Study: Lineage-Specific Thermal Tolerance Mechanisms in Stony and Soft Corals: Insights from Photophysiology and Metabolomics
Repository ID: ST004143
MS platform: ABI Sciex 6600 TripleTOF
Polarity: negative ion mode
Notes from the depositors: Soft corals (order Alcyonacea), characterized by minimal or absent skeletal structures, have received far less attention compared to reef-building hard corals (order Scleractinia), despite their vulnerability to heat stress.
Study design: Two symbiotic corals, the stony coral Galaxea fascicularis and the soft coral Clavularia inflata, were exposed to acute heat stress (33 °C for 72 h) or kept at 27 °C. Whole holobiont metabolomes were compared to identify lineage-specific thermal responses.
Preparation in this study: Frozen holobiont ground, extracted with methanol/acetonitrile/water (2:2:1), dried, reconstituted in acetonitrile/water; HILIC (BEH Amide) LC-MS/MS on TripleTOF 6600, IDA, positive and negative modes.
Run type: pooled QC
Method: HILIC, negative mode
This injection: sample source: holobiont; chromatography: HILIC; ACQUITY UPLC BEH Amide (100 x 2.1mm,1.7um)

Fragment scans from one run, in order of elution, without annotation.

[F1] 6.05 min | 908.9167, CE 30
826.9228 78
826.8901 31
808.9219 16
802.9813 31
786.9224 17
765.0216 9
764.9749 14
744.9137 100
722.9587 4
720.9554 13
720.9326 12
704.9283 7
704.8989 10
682.9588 21
680.9780 2
680.9521 13
662.9134 56
638.9469 4
622.9302 14
601.0259 4
580.9097 10
141.0158 16

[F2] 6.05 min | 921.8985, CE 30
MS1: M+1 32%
798.9112 18
141.0172 100
59.0142 17

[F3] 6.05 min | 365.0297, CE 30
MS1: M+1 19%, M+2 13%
294.9051 5
201.0268 100
157.0350 3
141.0166 4
59.0140 17

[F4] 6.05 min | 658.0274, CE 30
638.9805 8
638.9504 4
622.9108 2
598.9584 2
556.9469 2
493.9912 2
493.9781 2
493.0069 4
474.9338 5
434.9770 3
411.9858 100
410.9832 49
329.9862 52
328.9807 72
327.9426 3
247.9816 4
246.9805 11
223.0196 4
141.0157 40

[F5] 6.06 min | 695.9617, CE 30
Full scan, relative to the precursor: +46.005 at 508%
531.9536 25
470.0108 35
434.9317 34
328.9942 69
286.0264 46
141.0153 100
59.0133 17

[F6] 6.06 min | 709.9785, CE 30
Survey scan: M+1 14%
704.9290 50
704.9051 8
622.9209 35
223.0290 5
141.0162 100
59.0145 12

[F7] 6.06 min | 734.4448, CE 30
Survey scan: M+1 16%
652.8080 100
652.7780 14
142.0163 19
141.0160 100
59.0145 15

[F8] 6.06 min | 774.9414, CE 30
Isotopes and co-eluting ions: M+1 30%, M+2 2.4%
652.9669 18
630.9536 13
548.9482 13
223.0247 21
141.0143 100
59.0135 16

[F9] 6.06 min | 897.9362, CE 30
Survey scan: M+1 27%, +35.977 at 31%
141.0183 100

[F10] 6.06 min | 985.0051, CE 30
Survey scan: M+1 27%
922.9271 14
903.0045 43
821.0664 10
821.0121 43
820.9847 14
739.0078 100
657.0144 8
656.9901 55
656.9728 18
575.0042 9
574.9674 17
493.0085 8
141.0156 18

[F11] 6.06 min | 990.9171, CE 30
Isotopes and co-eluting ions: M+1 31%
990.9045 13
946.7415 40
908.9371 100
908.8978 55
884.9844 19
868.9727 19
868.9326 38
847.0293 25
826.9402 40
826.9073 18
786.9330 9
786.9008 12
744.9271 9
141.0187 8

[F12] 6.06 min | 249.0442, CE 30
167.0447 15
150.0173 10
59.0151 100
